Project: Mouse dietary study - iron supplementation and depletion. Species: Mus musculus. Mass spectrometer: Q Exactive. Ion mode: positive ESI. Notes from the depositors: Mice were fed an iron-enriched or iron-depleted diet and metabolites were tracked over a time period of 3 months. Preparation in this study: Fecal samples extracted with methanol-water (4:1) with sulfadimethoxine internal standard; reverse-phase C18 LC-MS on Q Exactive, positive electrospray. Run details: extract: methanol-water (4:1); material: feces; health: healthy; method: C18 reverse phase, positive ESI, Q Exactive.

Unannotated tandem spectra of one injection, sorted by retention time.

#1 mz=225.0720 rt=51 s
101.0088 29
119.0192 85
124.0246 18
137.0296 7
142.0350 100
143.0190 4
160.0455 9
161.0296 96
165.0512 2
179.0402 33
184.0457 9
202.0563 2

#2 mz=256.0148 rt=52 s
132.9585 35
149.9612 4
150.9689 18
162.9942 3
173.9610 6
189.0097 4
191.9717 64
205.0043 8
209.9566 5
209.9816 6
214.9886 41
232.9994 100
234.0009 4
256.0150 4

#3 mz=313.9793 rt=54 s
179.9312 4
193.9471 7
197.9421 11
211.9579 13
221.9423 21
223.9574 8
230.9663 5
231.0019 8
239.9528 36
244.9819 7
245.0182 6
248.9776 4
249.0129 24
249.9372 100
250.0139 3
262.9932 3
263.0290 19
267.9477 93
272.9528 6
290.9638 9
297.9026 3
307.9223 3

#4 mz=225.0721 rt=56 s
101.0088 25
119.0192 79
124.0246 19
137.0297 8
142.0351 100
143.0190 4
160.0457 9
161.0296 100
165.0513 3
179.0402 32
184.0456 9
202.0564 2

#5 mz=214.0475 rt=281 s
76.9193 4
76.9266 3
76.9317 5
76.9356 4
76.9393 3
81.0984 2
90.9038 9
90.9483 28
108.9586 4
113.9640 8
131.9299 36
131.9506 3
131.9740 3
136.1203 12
149.9412 34
149.9611 100
167.9716 15
172.9556 5
172.9772 37
181.9730 10
214.0476 65

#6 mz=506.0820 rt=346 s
247.9782 2
265.9887 25
283.9991 24
291.0385 11
303.0381 3
307.7090 2
319.0150 100
337.0258 30
435.0454 9
460.0931 4
506.0822 68

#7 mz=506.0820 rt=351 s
247.9779 2
265.9886 23
283.9991 25
291.0381 11
303.0371 5
319.0150 100
337.0257 34
435.0440 10
460.0929 5
506.0820 69

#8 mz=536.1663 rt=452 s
91.0578 10
149.0451 22
167.0555 22
221.0853 4
223.0648 4
225.0441 5
239.0953 7
281.0513 18
283.0309 5
299.0617 100
307.8796 2
307.9130 2
344.9770 16
359.0298 7
415.0372 12
503.1084 5

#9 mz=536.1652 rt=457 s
91.0580 9
149.0450 25
167.0555 22
221.0854 3
223.0643 4
225.0424 5
239.0949 7
281.0508 19
283.0309 7
299.0618 100
344.9767 17
359.0293 9
415.0371 13
503.1080 6

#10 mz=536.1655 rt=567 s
91.0580 9
149.0449 21
167.0555 24
221.0844 5
223.0637 4
225.0428 5
239.0948 6
281.0511 21
283.0305 6
299.0616 100
344.9764 15
359.0281 8
415.0366 14
503.1064 5

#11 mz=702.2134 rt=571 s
77.0271 8
91.0580 64
149.0450 17
167.0558 17
223.0640 44
225.0433 32
227.0222 8
268.9784 14
281.0515 14
285.0097 71
297.0823 6
299.0622 75
308.0869 8
308.1208 10
341.0185 8
342.9978 7
355.0701 100
359.0285 68
371.1010 32
373.0813 11
429.0908 36
445.1161 10

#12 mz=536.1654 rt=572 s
91.0579 9
149.0450 20
167.0555 22
221.0846 4
223.0637 6
225.0426 6
239.0949 7
281.0511 19
283.0302 6
299.0617 100
344.9764 15
359.0284 7
415.0366 13
503.1089 6

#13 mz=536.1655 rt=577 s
91.0580 11
149.0450 22
167.0555 23
221.0845 4
223.0634 5
225.0427 4
239.0955 7
281.0511 20
283.0305 7
299.0617 100
344.9764 15
359.0290 8
415.0368 16
503.1072 6

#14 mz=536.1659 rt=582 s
91.0580 10
149.0450 18
167.0556 23
221.0848 5
223.0642 4
225.0426 5
239.0952 7
281.0512 20
283.0311 6
299.0618 100
308.0703 3
344.9764 15
359.0283 9
415.0370 12
503.1066 7

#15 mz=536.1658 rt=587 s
77.0009 2
77.0060 3
77.0113 3
91.0581 9
149.0450 21
167.0557 25
221.0847 4
223.0639 6
225.0429 5
239.0940 7
281.0512 19
283.0300 7
299.0617 100
307.9748 3
308.0186 4
308.0561 3
344.9769 17
359.0281 7
415.0352 12
503.1063 8
